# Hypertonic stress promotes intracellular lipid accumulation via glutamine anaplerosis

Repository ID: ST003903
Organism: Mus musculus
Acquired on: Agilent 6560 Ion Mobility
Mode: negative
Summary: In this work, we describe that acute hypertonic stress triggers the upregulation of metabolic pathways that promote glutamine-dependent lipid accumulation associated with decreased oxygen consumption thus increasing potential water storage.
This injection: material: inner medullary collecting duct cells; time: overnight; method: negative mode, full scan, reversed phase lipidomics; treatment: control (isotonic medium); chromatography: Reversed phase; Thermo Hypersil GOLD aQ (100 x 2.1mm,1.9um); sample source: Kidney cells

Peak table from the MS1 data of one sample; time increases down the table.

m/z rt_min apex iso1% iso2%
905.8130 14.94 1.2e4 - -
244.9858 14.94 1.1e4 - -
274.9989 14.94 1.1e4 - -
759.7216 14.94 1.1e4 - -
565.5543 14.94 1.0e4 - -
271.1911 14.94 1.0e4 - -
845.7713 14.94 1.0e4 - -
947.0611 14.94 9.1e3 - -
911.0584 14.94 9.1e3 - -
806.7359 14.94 9.0e3 - -
719.6547 14.94 9.0e3 - -
963.8518 14.94 8.8e3 - -
285.2066 14.94 8.7e3 - -
722.6723 14.94 8.6e3 - -
865.7801 14.94 8.5e3 - -
216.9918 14.94 8.5e3 - -
847.7793 14.96 1.7e4 58 -
807.7409 14.96 1.6e4 - -
861.7824 14.96 1.5e4 - -
922.6591 14.96 1.5e4 - -
833.7635 14.96 1.3e4 - -
474.2854 14.96 1.3e4 - -
463.0171 14.96 1.2e4 - -
447.0183 14.96 1.2e4 - -
411.0121 14.96 1.2e4 - -
385.0109 14.96 1.2e4 - -
898.6481 14.96 1.2e4 - -
361.0086 14.96 1.2e4 - -
875.7976 14.96 1.2e4 - -
919.8208 14.96 1.1e4 - -
820.7468 14.96 1.1e4 - -
793.0479 14.96 1.1e4 - -
231.0035 14.96 1.0e4 - -
259.1185 14.96 1.0e4 - -
831.7688 14.96 9.9e3 - -
243.1602 14.96 9.4e3 - -
933.8202 14.96 9.3e3 - -
607.5673 14.96 9.1e3 - -
961.8481 14.96 9.1e3 - -
369.0328 14.96 9.1e3 - -
